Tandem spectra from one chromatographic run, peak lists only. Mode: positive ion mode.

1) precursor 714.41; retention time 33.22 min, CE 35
#	ProductMz	height
1	420.53	260
2	463.26	346
3	505.33	341
4	510.19	341
5	546.21	378
6	552.41	999
7	571.19	443
8	599.46	246
9	607.49	253
10	651.19	257
11	670.97	552
12	682.17	364
13	695.61	342
14	696.36	684

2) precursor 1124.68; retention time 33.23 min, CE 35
#	ProductMz	height
1	863.47	11
2	864.45	23
3	994.77	41
4	995.58	56
5	1037.55	13
6	1038.58	40
7	1062.69	21
8	1065.74	364
9	1066.64	999
10	1067.65	13
11	1095.62	15
12	1096.54	39
13	1105.80	78
14	1106.64	220

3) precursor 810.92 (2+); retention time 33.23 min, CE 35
#	ProductMz	height
1	666.03	145
2	679.98	516
3	722.61	144
4	727.74	60
5	736.52	999
6	737.47	83
7	788.01	172
8	793.54	70
9	801.56	41
10	1065.44	60
11	1164.52	200
12	1165.57	103
13	1221.56	74
14	1222.50	42

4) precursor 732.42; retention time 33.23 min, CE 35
#	ProductMz	height
1	439.32	174
2	441.26	926
3	468.24	210
4	505.41	565
5	506.21	291
6	507.40	206
7	533.37	999
8	619.39	287
9	620.48	499
10	679.01	787
11	696.17	189
12	697.06	347
13	714.20	454
14	720.57	180

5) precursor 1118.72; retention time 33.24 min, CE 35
#	ProductMz	height
1	635.23	224
2	663.04	212
3	715.67	283
4	808.91	324
5	825.06	249
6	914.73	264
7	924.31	233
8	956.33	999
9	971.38	342
10	1005.83	724
11	1055.35	451
12	1057.78	311
13	1100.58	573
14	1101.74	415

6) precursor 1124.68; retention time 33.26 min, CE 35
#	ProductMz	height
1	863.50	20
2	864.49	17
3	899.54	16
4	994.58	46
5	995.66	63
6	1037.67	27
7	1038.65	43
8	1062.74	15
9	1065.55	560
10	1066.57	999
11	1095.71	16
12	1096.61	32
13	1105.73	133
14	1106.64	238

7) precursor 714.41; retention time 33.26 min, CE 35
#	ProductMz	height
1	432.43	449
2	446.45	351
3	466.42	348
4	550.83	483
5	552.17	999
6	573.23	396
7	609.17	446
8	622.78	467
9	647.79	472
10	655.95	357
11	671.42	387
12	678.41	407
13	696.22	987
14	697.28	699

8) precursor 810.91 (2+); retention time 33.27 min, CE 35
#	ProductMz	height
1	666.07	174
2	679.98	809
3	722.58	193
4	736.29	999
5	736.93	829
6	788.08	313
7	793.11	101
8	994.33	68
9	1065.43	126
10	1066.44	63
11	1164.48	261
12	1165.53	158
13	1221.59	85
14	1222.58	89

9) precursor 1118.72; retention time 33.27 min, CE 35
#	ProductMz	height
1	481.32	999
2	509.40	654
3	546.12	534
4	570.39	374
5	634.24	308
6	751.76	375
7	886.71	412
8	902.57	370
9	906.46	318
10	929.61	468
11	953.06	481
12	954.63	344
13	971.53	646
14	1058.02	330

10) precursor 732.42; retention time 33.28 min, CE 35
#	ProductMz	height
1	441.20	999
2	468.31	50
3	506.26	108
4	533.33	825
5	534.41	37
6	535.21	71
7	571.21	50
8	620.40	104
9	678.79	244
10	679.40	77
11	696.27	132
12	697.06	73
13	713.27	45
14	714.32	101

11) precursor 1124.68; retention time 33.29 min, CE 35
#	ProductMz	height
1	863.47	17
2	864.42	22
3	899.61	13
4	949.56	14
5	994.51	40
6	995.54	67
7	1037.61	17
8	1038.60	36
9	1065.59	479
10	1066.56	999
11	1095.61	15
12	1096.59	42
13	1105.64	96
14	1106.61	245

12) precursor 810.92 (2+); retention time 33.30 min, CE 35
#	ProductMz	height
1	666.02	224
2	679.99	945
3	722.34	163
4	722.95	68
5	727.55	93
6	736.27	999
7	736.95	891
8	788.11	343
9	793.31	140
10	1065.43	150
11	1164.43	271
12	1165.51	206
13	1221.52	115
14	1222.59	93

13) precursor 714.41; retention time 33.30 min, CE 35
#	ProductMz	height
1	523.79	364
2	550.94	690
3	552.67	493
4	561.42	654
5	573.25	409
6	586.00	579
7	598.29	347
8	610.67	578
9	651.68	402
10	654.24	999
11	678.98	628
12	682.19	948
13	696.47	877
14	697.26	519

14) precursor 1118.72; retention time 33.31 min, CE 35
#	ProductMz	height
1	406.17	601
2	547.29	485
3	555.79	372
4	717.46	407
5	845.14	423
6	902.37	437
7	932.42	380
8	969.54	494
9	989.23	999
10	992.42	407
11	1020.51	538
12	1045.54	329
13	1058.40	365
14	1100.23	776

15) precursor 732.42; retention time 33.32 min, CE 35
#	ProductMz	height
1	303.10	22
2	315.34	40
3	441.24	999
4	505.10	20
5	517.35	47
6	533.34	758
7	571.33	45
8	573.90	21
9	619.32	40
10	620.31	37
11	634.23	24
12	679.05	139
13	696.49	100
14	714.36	27

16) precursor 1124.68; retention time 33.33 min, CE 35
#	ProductMz	height
1	864.55	23
2	899.56	12
3	949.63	14
4	994.79	50
5	995.70	80
6	1037.56	23
7	1038.59	41
8	1062.70	20
9	1065.71	595
10	1066.62	999
11	1095.75	17
12	1096.64	39
13	1105.63	123
14	1106.64	298

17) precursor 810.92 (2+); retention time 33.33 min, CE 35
#	ProductMz	height
1	665.95	117
2	679.96	480
3	722.58	150
4	736.50	999
5	737.42	75
6	787.80	139
7	788.46	80
8	793.17	63
9	793.89	43
10	1065.44	80
11	1164.51	160
12	1165.60	100
13	1221.52	69
14	1222.59	46

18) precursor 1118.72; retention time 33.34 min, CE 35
#	ProductMz	height
1	641.43	282
2	758.38	327
3	798.58	581
4	825.74	311
5	903.84	647
6	928.25	328
7	942.71	491
8	948.46	631
9	956.32	529
10	958.28	368
11	1044.38	999
12	1072.52	438
13	1074.50	402
14	1100.26	821

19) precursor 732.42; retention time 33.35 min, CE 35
#	ProductMz	height
1	279.15	33
2	303.18	31
3	315.17	31
4	441.18	999
5	505.12	34
6	506.26	37
7	517.22	35
8	533.22	746
9	571.20	31
10	619.34	34
11	679.21	86
12	696.42	50
13	697.35	30
14	714.51	40

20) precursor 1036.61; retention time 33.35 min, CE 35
#	ProductMz	height
1	533.48	287
2	582.23	250
3	695.68	999
4	696.49	420
5	711.54	208
6	743.40	244
7	744.33	769
8	843.55	199
9	874.46	268
10	875.58	404
11	891.39	303
12	967.57	291
13	1018.57	210
14	1022.83	213

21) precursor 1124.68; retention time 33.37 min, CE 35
#	ProductMz	height
1	863.41	12
2	864.39	18
3	899.55	17
4	994.53	35
5	995.62	67
6	1037.68	16
7	1038.65	39
8	1062.74	12
9	1065.66	443
10	1066.62	999
11	1095.58	12
12	1096.68	35
13	1105.57	91
14	1106.61	267

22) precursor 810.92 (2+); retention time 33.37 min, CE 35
#	ProductMz	height
1	666.03	169
2	679.99	551
3	680.93	54
4	722.53	141
5	736.52	999
6	737.40	90
7	788.07	172
8	793.20	89
9	1065.46	70
10	1066.59	50
11	1164.48	182
12	1165.49	84
13	1221.50	84
14	1222.68	42

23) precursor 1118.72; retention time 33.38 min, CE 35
#	ProductMz	height
1	499.50	227
2	659.93	212
3	664.21	239
4	673.03	247
5	712.02	225
6	804.71	999
7	824.62	407
8	910.28	297
9	956.30	720
10	964.39	287
11	971.27	311
12	989.69	317
13	1100.19	267
14	1107.80	290

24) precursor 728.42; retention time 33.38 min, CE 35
#	ProductMz	height
1	375.11	275
2	402.32	266
3	465.08	266
4	491.23	317
5	498.41	262
6	513.34	364
7	516.29	382
8	600.49	999
9	628.47	401
10	641.40	613
11	642.42	376
12	647.30	279
13	668.81	291
14	710.36	780

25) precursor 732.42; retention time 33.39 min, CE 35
#	ProductMz	height
1	259.09	27
2	303.10	17
3	371.54	35
4	441.17	999
5	499.31	24
6	505.27	40
7	506.25	36
8	533.33	799
9	571.36	50
10	619.33	78
11	620.49	44
12	679.03	81
13	696.36	42
14	696.97	22

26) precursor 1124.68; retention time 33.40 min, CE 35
#	ProductMz	height
1	863.49	12
2	864.51	24
3	899.51	15
4	949.56	12
5	994.55	24
6	995.66	78
7	1037.75	13
8	1038.67	43
9	1065.65	359
10	1066.57	999
11	1095.56	13
12	1096.63	40
13	1105.78	69
14	1106.67	258

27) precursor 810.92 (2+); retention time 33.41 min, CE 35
#	ProductMz	height
1	665.95	124
2	680.00	535
3	722.64	140
4	727.64	53
5	736.52	999
6	737.38	96
7	787.79	111
8	788.41	110
9	793.20	60
10	793.94	46
11	1065.51	96
12	1164.54	171
13	1165.53	72
14	1221.49	51

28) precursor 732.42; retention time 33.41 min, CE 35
#	ProductMz	height
1	303.12	20
2	315.33	19
3	375.32	24
4	441.11	999
5	467.38	31
6	505.34	41
7	517.35	29
8	533.21	828
9	571.43	61
10	619.38	22
11	620.45	122
12	678.99	141
13	696.37	34
14	713.96	58

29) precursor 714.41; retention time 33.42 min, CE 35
#	ProductMz	height
1	374.10	131
2	456.15	153
3	457.06	152
4	470.05	170
5	551.52	275
6	552.41	626
7	586.33	234
8	587.39	190
9	628.36	349
10	650.35	277
11	654.43	160
12	656.35	382
13	682.29	170
14	696.26	999

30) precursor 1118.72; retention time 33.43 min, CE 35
#	ProductMz	height
1	824.80	496
2	840.42	902
3	877.75	476
4	902.18	770
5	912.56	609
6	938.40	552
7	942.70	999
8	956.18	784
9	960.76	430
10	971.36	628
11	974.33	472
12	1055.73	429
13	1071.33	469
14	1084.63	800

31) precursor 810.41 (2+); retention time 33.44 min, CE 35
#	ProductMz	height
1	665.97	260
2	680.06	786
3	680.92	88
4	722.58	222
5	736.31	999
6	736.95	758
7	787.99	262
8	793.59	108
9	801.69	65
10	994.36	83
11	1065.41	139
12	1164.47	246
13	1165.53	133
14	1221.65	111

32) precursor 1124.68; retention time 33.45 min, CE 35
#	ProductMz	height
1	864.61	19
2	899.49	16
3	949.65	14
4	994.61	46
5	995.56	76
6	1037.74	17
7	1038.63	41
8	1062.76	19
9	1065.72	617
10	1066.63	999
11	1095.63	24
12	1096.65	38
13	1105.62	126
14	1106.64	281

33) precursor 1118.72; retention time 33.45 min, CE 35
#	ProductMz	height
1	633.22	399
2	742.45	547
3	794.60	460
4	804.21	864
5	811.53	570
6	839.32	676
7	858.65	446
8	948.26	392
9	956.43	913
10	960.13	999
11	1020.37	570
12	1054.34	552
13	1082.50	786
14	1100.07	432

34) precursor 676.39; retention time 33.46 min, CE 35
#	ProductMz	height
1	293.18	81
2	385.03	105
3	407.05	96
4	413.27	514
5	453.41	114
6	505.22	999
7	514.46	109
8	635.51	76
9	644.35	255
10	646.48	123
11	648.45	81
12	658.25	598
13	659.34	83
14	661.44	233

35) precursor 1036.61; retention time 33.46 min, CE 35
#	ProductMz	height
1	534.36	324
2	695.34	759
3	696.39	999
4	743.12	207
5	744.37	509
6	745.27	186
7	864.27	326
8	874.49	498
9	875.52	305
10	908.58	259
11	936.93	302
12	938.55	308
13	950.56	342
14	992.57	201

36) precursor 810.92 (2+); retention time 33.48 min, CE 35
#	ProductMz	height
1	666.08	220
2	680.00	886
3	722.59	185
4	736.32	999
5	736.97	893
6	787.98	294
7	788.88	75
8	792.97	97
9	793.77	69
10	1065.42	141
11	1164.45	378
12	1165.53	168
13	1221.44	121
14	1222.50	89

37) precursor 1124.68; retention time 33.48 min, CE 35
#	ProductMz	height
1	863.49	13
2	864.44	16
3	899.59	16
4	977.53	18
5	994.66	32
6	995.64	76
7	1038.61	39
8	1062.67	20
9	1065.59	266
10	1066.60	999
11	1067.64	13
12	1096.76	28
13	1105.73	73
14	1106.61	268

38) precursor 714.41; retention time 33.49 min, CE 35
#	ProductMz	height
1	344.32	200
2	474.32	632
3	517.11	310
4	552.52	751
5	560.09	555
6	566.19	190
7	597.05	218
8	615.66	182
9	643.69	267
10	669.31	232
11	686.38	255
12	695.79	669
13	696.53	999
14	697.38	237

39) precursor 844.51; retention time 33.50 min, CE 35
#	ProductMz	height
1	505.19	546
2	533.21	300
3	537.51	386
4	553.38	999
5	569.32	311
6	687.27	231
7	731.18	465
8	769.04	243
9	792.38	242
10	800.76	386
11	807.19	576
12	824.43	253
13	825.47	245
14	826.38	826

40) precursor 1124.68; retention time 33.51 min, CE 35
#	ProductMz	height
1	815.43	10
2	864.41	25
3	899.61	14
4	949.64	13
5	994.72	14
6	995.66	65
7	1038.70	35
8	1062.62	13
9	1065.87	177
10	1066.67	999
11	1067.55	16
12	1096.65	42
13	1105.80	22
14	1106.68	268

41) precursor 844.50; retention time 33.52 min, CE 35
#	ProductMz	height
1	379.32	267
2	533.22	316
3	551.30	259
4	553.51	968
5	559.30	341
6	601.28	333
7	682.24	862
8	726.38	350
9	729.21	349
10	748.35	270
11	785.90	335
12	800.49	429
13	808.47	311
14	826.25	999

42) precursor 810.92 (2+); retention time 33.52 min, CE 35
#	ProductMz	height
1	665.79	155
2	666.41	128
3	679.97	947
4	680.87	87
5	722.63	251
6	736.29	999
7	736.94	710
8	787.82	196
9	788.43	142
10	793.42	105
11	1065.46	125
12	1164.49	319
13	1165.64	137
14	1221.55	131

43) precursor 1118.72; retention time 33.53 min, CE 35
#	ProductMz	height
1	726.12	398
2	728.27	564
3	786.19	999
4	804.37	515
5	872.48	446
6	881.60	579
7	914.64	456
8	915.92	485
9	948.66	704
10	956.39	640
11	959.47	498
12	998.67	730
13	1020.59	864
14	1026.45	548

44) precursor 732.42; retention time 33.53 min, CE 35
#	ProductMz	height
1	425.24	164
2	441.17	710
3	505.14	210
4	506.23	172
5	533.34	999
6	619.39	162
7	620.47	632
8	649.15	118
9	678.57	136
10	679.41	296
11	689.23	184
12	694.41	128
13	696.32	195
14	714.48	201

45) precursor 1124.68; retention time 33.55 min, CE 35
#	ProductMz	height
1	864.57	25
2	899.54	15
3	977.42	16
4	994.64	28
5	995.57	81
6	1038.64	43
7	1062.83	15
8	1065.80	366
9	1066.62	999
10	1067.64	15
11	1095.98	17
12	1096.80	27
13	1105.70	60
14	1106.66	247

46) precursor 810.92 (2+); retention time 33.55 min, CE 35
#	ProductMz	height
1	666.12	208
2	679.99	779
3	680.84	74
4	722.56	214
5	736.34	999
6	737.07	594
7	788.07	243
8	793.11	141
9	994.35	47
10	1065.38	103
11	1164.47	270
12	1165.54	138
13	1221.55	104
14	1222.54	74

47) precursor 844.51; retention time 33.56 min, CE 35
#	ProductMz	height
1	505.39	135
2	506.25	110
3	533.18	175
4	548.67	142
5	553.82	120
6	558.76	250
7	559.64	219
8	661.42	114
9	683.32	122
10	686.20	180
11	726.37	638
12	800.16	141
13	808.41	610
14	826.30	999

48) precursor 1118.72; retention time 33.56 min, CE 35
#	ProductMz	height
1	460.34	465
2	551.18	701
3	561.13	463
4	658.38	515
5	826.49	700
6	932.53	526
7	945.48	472
8	956.85	999
9	959.45	555
10	974.63	627
11	1000.30	835
12	1003.56	472
13	1037.18	816
14	1100.74	401

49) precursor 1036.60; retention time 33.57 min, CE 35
#	ProductMz	height
1	533.10	129
2	695.35	346
3	696.39	999
4	743.46	126
5	744.36	321
6	864.32	127
7	874.40	159
8	908.28	117
9	938.10	175
10	950.42	174
11	953.18	133
12	962.52	120
13	992.66	115
14	1018.66	113

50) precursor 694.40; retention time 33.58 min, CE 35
#	ProductMz	height
1	355.22	247
2	385.07	140
3	398.38	108
4	465.02	212
5	477.62	221
6	511.48	188
7	533.34	999
8	540.16	111
9	551.36	238
10	592.18	157
11	621.48	108
12	650.05	136
13	662.10	140
14	676.25	210

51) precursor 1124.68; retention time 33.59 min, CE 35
#	ProductMz	height
1	863.46	17
2	864.52	26
3	899.64	15
4	994.51	38
5	995.55	88
6	1037.64	22
7	1038.67	48
8	1062.75	14
9	1065.73	569
10	1066.62	999
11	1095.82	22
12	1096.64	23
13	1105.65	97
14	1106.65	281

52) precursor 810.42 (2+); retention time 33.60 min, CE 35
#	ProductMz	height
1	666.06	250
2	679.98	885
3	722.56	235
4	727.78	94
5	736.33	999
6	736.95	790
7	788.02	332
8	793.15	184
9	994.39	82
10	1065.41	113
11	1164.48	300
12	1165.51	194
13	1221.49	136
14	1222.49	81

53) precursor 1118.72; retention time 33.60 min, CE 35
#	ProductMz	height
1	678.28	442
2	728.39	262
3	811.57	999
4	825.47	693
5	826.27	605
6	832.39	276
7	870.66	287
8	938.69	433
9	942.42	572
10	944.18	481
11	956.30	579
12	957.16	362
13	962.42	445
14	1078.36	548

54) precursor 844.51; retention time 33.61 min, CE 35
#	ProductMz	height
1	505.37	196
2	533.19	71
3	534.31	92
4	553.37	257
5	581.21	74
6	654.63	80
7	686.38	138
8	725.82	260
9	726.46	825
10	730.62	134
11	790.48	75
12	808.35	747
13	825.91	389
14	826.58	999

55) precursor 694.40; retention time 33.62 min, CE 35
#	ProductMz	height
1	300.03	97
2	349.11	97
3	385.26	123
4	413.07	130
5	471.22	157
6	512.61	299
7	519.39	100
8	533.16	999
9	534.14	111
10	544.17	89
11	545.44	95
12	551.17	230
13	569.63	166
14	634.09	121

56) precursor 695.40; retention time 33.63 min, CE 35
#	ProductMz	height
1	363.14	96
2	371.28	71
3	372.16	92
4	385.23	725
5	405.14	61
6	413.20	96
7	471.48	60
8	523.28	135
9	533.37	999
10	538.43	85
11	551.24	753
12	609.07	75
13	669.49	61
14	677.52	243

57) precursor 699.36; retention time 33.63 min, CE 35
#	ProductMz	height
1	347.19	20
2	365.15	58
3	421.14	31
4	537.27	999
5	538.26	80

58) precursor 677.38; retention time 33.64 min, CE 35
#	ProductMz	height
1	275.36	19
2	385.34	55
3	396.76	11
4	413.21	330
5	465.27	10
6	481.42	15
7	505.17	999
8	506.23	23
9	515.44	16
10	533.30	50
11	621.83	16
12	645.25	16
13	659.15	29

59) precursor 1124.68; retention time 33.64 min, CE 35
#	ProductMz	height
1	864.28	25
2	949.58	11
3	994.74	18
4	995.54	64
5	1038.63	34
6	1062.69	18
7	1066.46	999
8	1067.55	13
9	1096.12	16
10	1096.81	30
11	1106.06	45
12	1106.68	196

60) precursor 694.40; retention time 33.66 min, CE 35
#	ProductMz	height
1	247.40	29
2	316.65	41
3	333.26	69
4	403.19	47
5	405.22	62
6	521.57	31
7	533.27	999
8	551.42	174
9	580.91	51
10	594.69	45
11	650.17	44
12	675.91	57
13	676.69	31
14	677.42	30

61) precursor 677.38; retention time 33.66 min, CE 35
#	ProductMz	height
1	385.21	56
2	413.26	351
3	485.10	16
4	505.24	999
5	515.27	50
6	533.30	93
7	557.20	26
8	617.47	15
9	645.24	17
10	646.32	13
11	647.39	10
12	659.33	56
13	662.28	32

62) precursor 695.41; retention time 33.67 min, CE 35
#	ProductMz	height
1	255.33	44
2	385.05	124
3	386.16	54
4	403.26	49
5	404.95	57
6	413.15	51
7	524.48	48
8	533.30	999
9	534.36	164
10	551.26	116
11	552.40	149
12	663.23	55
13	676.63	56
14	677.51	62

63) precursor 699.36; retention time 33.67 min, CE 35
#	ProductMz	height
1	347.14	19
2	365.06	59
3	421.17	32
4	537.25	999
5	538.26	77

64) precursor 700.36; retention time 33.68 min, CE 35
#	ProductMz	height
1	347.18	20
2	365.04	64
3	421.12	35
4	537.28	999
5	538.28	374
6	539.21	12

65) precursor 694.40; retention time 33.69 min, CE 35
#	ProductMz	height
1	258.97	25
2	320.54	23
3	371.02	42
4	403.18	29
5	405.11	90
6	469.27	23
7	519.10	18
8	521.31	19
9	533.30	999
10	551.26	53
11	580.15	21
12	648.46	23
13	676.38	17
14	677.21	28

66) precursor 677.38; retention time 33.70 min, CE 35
#	ProductMz	height
1	242.89	23
2	265.34	49
3	287.26	14
4	303.04	14
5	385.13	42
6	413.22	434
7	465.33	27
8	505.29	999
9	515.40	14
10	533.29	84
11	640.46	19
12	646.31	24
13	658.98	47
14	662.18	25

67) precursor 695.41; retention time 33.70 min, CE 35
#	ProductMz	height
1	357.21	36
2	371.52	33
3	372.27	25
4	385.08	138
5	405.13	32
6	413.17	90
7	446.27	22
8	523.44	261
9	533.27	999
10	534.24	312
11	551.28	182
12	609.25	33
13	649.10	24
14	677.31	125

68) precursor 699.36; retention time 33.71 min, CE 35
#	ProductMz	height
1	347.15	18
2	365.06	64
3	421.14	22
4	537.25	999
5	538.35	81

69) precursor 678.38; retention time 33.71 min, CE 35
#	ProductMz	height
1	211.36	29
2	240.98	49
3	283.05	35
4	331.39	35
5	386.10	83
6	413.18	239
7	414.08	217
8	505.26	515
9	506.24	999
10	533.04	34
11	534.47	51
12	628.27	35
13	660.34	29
14	668.90	69

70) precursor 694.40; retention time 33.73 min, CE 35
#	ProductMz	height
1	321.49	23
2	347.01	24
3	356.24	15
4	370.98	22
5	385.09	26
6	403.25	14
7	405.23	84
8	515.20	21
9	533.26	999
10	550.73	21
11	551.35	25
12	619.42	16
13	626.00	13
14	676.56	63

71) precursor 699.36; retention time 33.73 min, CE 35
#	ProductMz	height
1	347.19	18
2	365.10	44
3	421.08	26
4	537.28	999
5	538.23	80

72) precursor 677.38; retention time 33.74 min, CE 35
#	ProductMz	height
1	299.01	22
2	303.39	11
3	385.25	77
4	401.12	12
5	413.24	250
6	457.36	12
7	505.26	999
8	506.36	15
9	533.25	54
10	586.38	12
11	602.46	10
12	659.41	71

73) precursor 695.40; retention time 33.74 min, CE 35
#	ProductMz	height
1	270.22	53
2	347.05	77
3	363.40	36
4	365.29	36
5	385.20	110
6	405.11	80
7	505.38	52
8	523.20	221
9	531.39	34
10	533.26	999
11	534.35	252
12	551.27	138
13	663.16	45
14	677.20	180

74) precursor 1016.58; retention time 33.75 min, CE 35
#	ProductMz	height
1	559.73	479
2	703.88	288
3	724.30	199
4	729.11	737
5	855.52	465
6	888.55	438
7	985.83	169
8	988.61	999
9	998.54	337

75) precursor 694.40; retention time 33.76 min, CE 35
#	ProductMz	height
1	329.11	17
2	347.16	27
3	371.17	51
4	401.48	16
5	402.51	24
6	405.13	37
7	515.38	16
8	522.71	11
9	531.69	13
10	533.28	999
11	534.33	24
12	623.50	17
13	626.59	11
14	676.38	14

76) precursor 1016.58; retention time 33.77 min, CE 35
#	ProductMz	height
1	533.54	878
2	581.10	715
3	682.44	496
4	688.42	612
5	725.20	999
6	836.33	765
7	854.56	653
8	875.55	210
9	886.57	801
10	916.33	502
11	983.99	948
12	998.61	514
13	999.38	602

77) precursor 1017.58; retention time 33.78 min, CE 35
#	ProductMz	height
1	345.28	368
2	452.49	389
3	567.47	408
4	677.88	391
5	695.35	607
6	708.29	629
7	725.33	465
8	727.00	294
9	761.58	410
10	883.04	352
11	939.49	503
12	954.39	449
13	969.62	336
14	981.48	999

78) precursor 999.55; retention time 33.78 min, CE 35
#	ProductMz	height
1	519.55	185
2	529.01	173
3	622.24	160
4	743.40	87
5	819.63	108
6	837.51	100
7	841.33	999
8	896.33	219
9	941.61	94
10	953.35	91
11	981.10	317
12	981.71	86
13	983.23	222
14	983.92	155

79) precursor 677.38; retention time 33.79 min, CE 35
#	ProductMz	height
1	265.25	11
2	385.31	24
3	413.20	355
4	481.45	11
5	505.28	999
6	515.35	17
7	533.33	30
8	647.81	12
9	659.29	17

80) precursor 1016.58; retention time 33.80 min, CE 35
#	ProductMz	height
1	375.28	630
2	628.46	119
3	695.27	572
4	761.53	119
5	825.52	81
6	836.38	888
7	853.48	514
8	854.49	683
9	873.43	924
10	930.58	150
11	941.26	818
12	998.58	999

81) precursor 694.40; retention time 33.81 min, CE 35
#	ProductMz	height
1	347.13	31
2	355.15	12
3	385.16	11
4	403.28	18
5	405.26	41
6	443.42	20
7	533.29	999
8	534.28	65
9	551.24	24
10	593.39	11
11	631.46	13
12	676.09	10
13	677.15	36

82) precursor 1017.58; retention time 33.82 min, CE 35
#	ProductMz	height
1	537.05	403
2	643.22	319
3	695.14	944
4	713.25	266
5	854.10	463
6	859.25	519
7	913.61	684
8	933.31	999
9	936.32	545
10	954.61	383
11	981.66	462
12	985.13	349
13	995.50	660
14	999.63	845

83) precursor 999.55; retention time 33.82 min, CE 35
#	ProductMz	height
1	643.42	146
2	775.23	126
3	811.53	112
4	819.29	95
5	837.23	150
6	841.29	999
7	890.59	99
8	894.87	120
9	931.30	230
10	956.37	124
11	967.32	98
12	980.44	248
13	981.45	136
14	984.01	282

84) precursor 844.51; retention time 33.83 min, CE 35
#	ProductMz	height
1	505.09	78
2	553.02	46
3	581.62	46
4	611.40	41
5	686.29	539
6	726.36	852
7	731.73	82
8	783.44	52
9	790.42	192
10	798.23	42
11	800.49	43
12	808.35	622
13	811.03	69
14	826.30	999

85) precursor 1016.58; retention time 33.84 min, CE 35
#	ProductMz	height
1	581.11	471
2	681.88	892
3	695.30	947
4	729.36	828
5	752.37	416
6	843.49	419
7	844.68	379
8	885.61	587
9	934.92	380
10	953.13	416
11	965.72	999
12	972.39	996
13	977.91	682
14	998.99	549

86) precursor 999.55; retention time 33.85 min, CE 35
#	ProductMz	height
1	585.65	84
2	599.30	70
3	836.70	77
4	841.29	999
5	866.68	70
6	873.47	71
7	915.50	157
8	933.58	86
9	936.12	82
10	952.57	200
11	955.81	181
12	978.14	118
13	980.28	129
14	983.87	94

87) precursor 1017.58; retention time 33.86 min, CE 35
#	ProductMz	height
1	382.25	390
2	533.70	999
3	582.34	267
4	614.59	197
5	695.24	197
6	711.01	182
7	825.25	329
8	841.66	180
9	855.49	438
10	897.21	293
11	931.17	219
12	954.30	393
13	971.54	220
14	999.51	196

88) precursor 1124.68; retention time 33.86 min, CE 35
#	ProductMz	height
1	863.49	22
2	864.52	22
3	899.55	17
4	994.61	66
5	995.56	67
6	1037.56	29
7	1038.69	40
8	1062.64	21
9	1065.58	818
10	1066.59	999
11	1095.55	32
12	1096.71	42
13	1105.60	188
14	1106.64	274

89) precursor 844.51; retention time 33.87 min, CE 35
#	ProductMz	height
1	505.24	128
2	593.23	38
3	636.26	40
4	669.48	58
5	681.49	48
6	686.29	432
7	689.86	56
8	700.37	37
9	726.41	675
10	731.32	52
11	765.61	38
12	790.28	87
13	808.41	810
14	826.30	999

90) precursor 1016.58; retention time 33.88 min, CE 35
#	ProductMz	height
1	367.02	548
2	673.37	403
3	695.23	704
4	772.60	974
5	822.59	601
6	826.33	549
7	870.45	448
8	903.26	387
9	932.44	508
10	935.49	916
11	948.73	738
12	970.53	999
13	972.49	438
14	998.27	483

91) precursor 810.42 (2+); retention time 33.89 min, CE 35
#	ProductMz	height
1	665.74	81
2	666.42	85
3	680.05	558
4	722.59	149
5	727.89	44
6	736.54	999
7	737.36	100
8	788.06	210
9	793.21	76
10	1065.45	87
11	1164.46	155
12	1165.53	97
13	1221.57	69
14	1222.60	44

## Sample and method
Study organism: Arabidopsis thaliana
Instrument: LTQ-FT (Thermo Fisher Scientific)
Sample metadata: genotype: wild-type; tissue: leaf; isolate: KDRI2022_SE20_AT0001; organism: Arabidopsis thaliana
Dataset: Arabidopsis thaliana leaf metabolite analysis for a software test
